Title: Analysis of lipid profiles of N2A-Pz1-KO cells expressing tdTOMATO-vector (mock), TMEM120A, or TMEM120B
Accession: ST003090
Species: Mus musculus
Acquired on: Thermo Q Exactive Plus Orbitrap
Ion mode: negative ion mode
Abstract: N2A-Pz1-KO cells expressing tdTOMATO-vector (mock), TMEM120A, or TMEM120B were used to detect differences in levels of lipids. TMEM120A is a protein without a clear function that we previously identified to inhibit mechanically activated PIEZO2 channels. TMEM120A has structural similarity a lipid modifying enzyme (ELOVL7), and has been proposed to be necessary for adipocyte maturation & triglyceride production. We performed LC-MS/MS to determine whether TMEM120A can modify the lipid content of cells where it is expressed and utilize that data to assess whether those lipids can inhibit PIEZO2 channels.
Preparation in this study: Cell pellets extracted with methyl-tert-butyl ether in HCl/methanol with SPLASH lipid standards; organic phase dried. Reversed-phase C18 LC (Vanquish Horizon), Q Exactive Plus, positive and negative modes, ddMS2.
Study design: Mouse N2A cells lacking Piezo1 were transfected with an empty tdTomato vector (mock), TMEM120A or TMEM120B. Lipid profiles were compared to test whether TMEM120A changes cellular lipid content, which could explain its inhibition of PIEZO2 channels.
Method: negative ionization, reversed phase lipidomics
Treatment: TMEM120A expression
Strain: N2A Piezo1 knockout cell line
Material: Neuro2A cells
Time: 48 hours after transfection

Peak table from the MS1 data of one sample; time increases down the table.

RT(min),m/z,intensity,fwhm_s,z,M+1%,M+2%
11.13,610.4093,3.1e5,11,1,34,-
11.13,606.3772,1.0e5,12,1,40,-
11.13,410.3275,4.6e4,13,-,-,-
11.14,692.4134,4.3e4,11,-,-,-
11.15,291.2329,1.7e5,10,1,23,-
11.15,441.3221,9.5e4,13,1,30,-
11.15,890.5406,4.0e4,12,1,74,-
11.16,808.5365,2.7e5,17,1,45,-
11.16,367.0386,1.3e5,48,-,-,-
11.16,558.3565,9.3e4,12,-,-,-
11.17,242.1763,1.6e5,18,1,19,-
11.17,270.2520,7.2e4,19,-,-,-
11.17,373.2574,6.5e4,13,1,21,-
11.19,447.3327,2.3e5,11,1,25,-
11.19,349.2359,6.6e4,11,1,27,-
11.20,449.0418,8.6e4,40,1,19,-
11.20,375.3115,4.2e4,11,-,-,-
11.21,204.9424,1.5e5,17,-,-,-
11.23,265.0482,5.8e4,48,-,-,-
11.24,652.4194,8.0e4,12,-,-,-
11.24,551.0317,6.0e4,49,-,-,-
11.24,291.0074,1.1e5,53,-,-,-
11.24,463.3639,6.3e4,8,1,43,-
11.24,320.9969,3.9e4,22,-,-,-
11.25,435.2730,2.0e5,11,-,-,-
11.25,508.3406,1.8e5,13,-,-,-
11.25,434.2766,1.0e5,10,-,-,-
11.25,455.0134,6.5e4,46,-,-,-
11.26,441.2031,4.1e4,9,-,-,-
11.28,411.2515,2.1e5,13,1,26,-
11.28,285.0356,1.5e5,60,-,-,-
11.28,493.2546,6.6e4,8,-,-,-
11.30,387.2730,5.3e4,10,-,-,-
11.30,469.0291,1.5e5,82,-,-,-
11.31,707.4708,4.3e4,6,-,-,-
11.32,637.4280,7.1e4,9,-,-,-
11.32,665.2478,6.4e4,3,-,-,-
11.32,436.2766,4.2e4,9,-,-,-
11.33,425.2364,5.0e4,9,-,-,-
11.34,481.2544,1.5e5,4,-,-,-
11.34,345.2815,1.4e5,7,-,-,-
11.34,388.2922,7.8e4,8,-,-,-
11.34,204.0359,7.2e4,23,-,-,-
11.34,943.3790,6.5e4,6,1,74,-
11.34,410.2765,5.9e4,3,-,-,-
11.34,363.2519,5.4e4,7,-,-,-
11.34,429.3221,4.5e4,12,-,-,-
11.35,268.2282,2.3e5,10,-,-,-
11.35,431.3372,2.0e5,4,-,-,-
11.35,389.2888,1.2e5,9,-,-,-
11.35,563.2575,7.0e4,4,-,-,-
11.35,259.9992,4.5e4,4,-,-,-
11.35,412.2763,4.2e4,3,-,-,-
11.36,636.4246,2.2e5,17,-,-,-
11.36,365.2670,1.3e5,7,-,-,-
11.36,427.3540,9.6e4,4,-,-,-
11.36,396.2177,9.4e4,3,-,-,-
11.36,315.1883,5.1e4,3,-,-,-
11.37,583.2450,1.9e5,15,-,-,-
11.37,374.2764,1.3e5,12,-,-,-
11.37,422.2134,1.3e5,9,-,-,-
11.37,359.2972,9.3e4,4,-,-,-
11.37,394.2313,9.0e4,4,-,-,-
11.37,233.0816,7.5e4,9,-,-,-
11.37,366.2399,6.5e4,2,-,-,-
11.37,459.3800,1.3e5,9,-,-,-
11.37,277.1804,1.2e5,4,-,-,-
11.37,312.1719,1.0e5,20,-,-,-
11.37,432.2600,8.1e4,9,-,-,-
11.37,958.5255,6.6e4,3,-,-,-
11.38,221.0231,2.0e5,13,-,-,-
11.38,388.2535,1.8e5,10,-,-,-
11.38,254.9740,1.0e5,9,-,-,-
11.38,397.1915,7.7e4,6,-,-,-
11.39,375.2729,2.3e5,11,-,-,-
11.39,313.1914,2.3e5,10,-,-,-
11.39,318.2495,1.7e5,12,-,-,-
11.39,687.5793,1.4e5,7,-,-,-
11.39,250.1450,1.3e5,21,-,-,-
11.39,435.2128,1.1e5,12,-,-,-
11.39,433.2561,1.1e5,10,-,-,-
11.39,409.2432,1.1e5,12,-,-,-
11.39,561.4884,9.6e4,15,-,-,-
11.39,514.4824,7.8e4,8,-,-,-
11.40,323.2201,2.8e5,11,-,-,-
11.40,430.2643,1.9e5,7,-,-,-
11.40,333.2452,1.8e5,10,-,-,-
11.40,352.2193,1.2e5,8,-,-,-
11.40,216.0383,1.1e5,10,-,-,-
11.40,256.1043,1.1e5,12,-,-,-
11.40,362.2653,8.6e4,6,-,-,-
11.41,261.0411,3.0e5,6,-,-,-
11.41,389.2493,2.2e5,7,-,-,-
11.41,490.8914,9.5e4,19,-,-,-
11.41,894.6864,9.4e4,4,-,-,-
11.41,326.1874,8.7e4,5,-,-,-
11.42,779.4664,2.6e5,12,1,37,-
11.42,220.0267,2.2e5,6,-,-,-
11.42,768.5418,1.6e5,10,1,43,-
11.42,698.3636,1.2e5,11,-,-,-
11.42,387.3226,1.2e5,15,-,-,-
11.42,401.2694,1.1e5,13,-,-,-
11.42,792.5051,9.4e4,11,-,-,-
11.42,211.0976,8.2e4,7,-,-,-
11.43,393.2676,1.9e5,11,-,-,-
11.43,353.2173,1.3e5,11,-,-,-
11.43,255.3453,1.1e5,9,-,-,-
11.43,431.1947,9.6e4,10,-,-,-
11.43,371.2818,8.3e4,9,-,-,-
11.43,706.4676,8.1e4,13,-,-,-
11.43,389.2695,8.0e4,4,-,-,-
11.43,353.2097,2.5e5,9,-,-,-
11.43,258.2398,2.0e5,9,-,-,-
11.43,291.2095,1.8e5,10,-,-,-
11.43,502.2452,1.7e5,14,-,-,-
11.43,484.2131,1.4e5,10,-,-,-
11.43,355.1579,1.3e5,9,-,-,-
11.44,431.2607,2.1e5,7,-,-,-
11.44,893.6831,1.6e5,8,-,-,-
11.44,975.6875,1.2e5,9,-,-,-
11.44,426.8766,1.1e5,20,-,-,-
11.44,477.1974,7.7e4,11,-,-,-
11.45,811.6792,2.0e5,4,1,53,-
11.45,255.1193,8.8e4,5,-,-,-
11.45,432.8674,7.6e4,6,-,-,-
11.45,539.5041,6.9e4,6,-,-,-
11.45,332.2489,6.5e4,5,-,-,-
11.46,340.2102,2.9e5,13,-,-,-
11.46,359.2648,2.9e5,6,-,-,-
11.46,393.2775,1.6e5,6,-,-,-
11.46,680.4521,1.3e5,13,-,-,-
11.46,401.3273,1.3e5,4,-,-,-
11.46,232.0853,1.1e5,4,-,-,-
11.46,405.2232,1.0e5,15,-,-,-
11.46,441.3413,9.9e4,9,-,-,-
11.46,294.2437,9.2e4,6,-,-,-
11.46,255.4933,7.5e4,4,-,-,-
11.47,399.2514,2.5e5,14,-,-,-
11.47,535.4610,1.5e5,8,-,-,-
11.47,506.3248,1.3e5,11,-,-,-
11.47,239.1287,1.0e5,5,-,-,-
11.47,427.3540,6.9e4,5,-,-,-
11.48,661.4383,2.6e5,3,-,-,-
11.48,402.3416,2.6e5,13,-,-,-
11.48,255.2785,2.3e5,10,-,-,-
11.48,413.2219,1.4e5,12,-,-,-
11.48,598.5604,1.1e5,6,-,-,-
11.48,894.6866,9.6e4,3,-,-,-
11.48,617.4647,7.1e4,7,-,-,-
11.49,613.5221,1.8e5,11,-,-,-
11.49,395.1945,1.5e5,13,-,-,-
11.49,617.3629,1.1e5,10,-,-,-
11.49,359.2972,8.7e4,9,-,-,-
11.49,229.9694,7.6e4,17,-,-,-
11.49,377.2695,7.3e4,6,-,-,-
11.49,220.9906,9.3e4,58,-,-,-
11.49,402.3078,8.1e4,12,-,-,-
11.49,416.0218,7.3e4,6,-,-,-
11.49,565.3744,7.2e4,8,-,-,-
11.49,769.5456,6.2e4,6,-,-,-
11.50,597.5571,2.3e5,9,-,-,-
11.50,478.2936,1.0e5,11,-,-,-
11.51,367.2659,1.0e5,12,-,-,-
11.51,377.2937,9.4e4,6,-,-,-
11.52,403.3043,1.7e5,13,-,-,-
11.52,233.0815,7.3e4,10,-,-,-
11.52,365.2671,5.4e4,6,-,-,-
11.53,416.3572,1.9e5,7,-,-,-
11.53,611.5733,1.3e5,8,-,-,-
11.53,213.1860,1.1e5,8,-,-,-
11.54,204.9422,1.5e5,5,-,-,-
11.54,404.3129,9.6e4,9,-,-,-
11.54,391.3094,9.6e4,12,-,-,-
11.54,639.5565,9.3e4,6,-,-,-
11.54,469.2547,6.9e4,9,-,-,-
11.54,443.3488,6.7e4,5,-,-,-
11.54,486.8973,5.7e4,7,-,-,-
11.55,764.4743,1.1e5,9,-,-,-
11.55,383.3276,9.7e4,10,-,-,-
11.55,583.4710,7.1e4,4,-,-,-
11.56,655.4211,1.0e5,9,-,-,-
11.56,805.4818,8.0e4,8,-,-,-
11.56,269.2122,8.0e4,11,-,-,-
11.56,238.0374,6.3e4,17,-,-,-
11.56,957.5233,1.4e5,18,-,-,-
11.56,350.3099,1.2e5,9,-,-,-
11.56,596.4294,8.5e4,5,-,-,-
11.56,288.9942,5.3e4,5,-,-,-
11.57,463.0116,2.8e5,47,-,-,-
11.57,287.2858,2.4e5,10,-,-,-
11.57,385.2803,2.2e5,11,-,-,-
11.57,355.2639,2.2e5,10,-,-,-
11.57,370.2954,1.9e5,9,-,-,-
11.57,637.5886,9.9e4,4,-,-,-
11.57,344.2650,9.8e4,11,-,-,-
11.57,297.2431,8.1e4,10,-,-,-
11.57,427.2850,6.9e4,8,-,-,-
11.57,411.2793,6.3e4,5,-,-,-
11.57,311.4548,5.4e4,7,-,-,-
11.58,298.2831,1.4e5,10,-,-,-
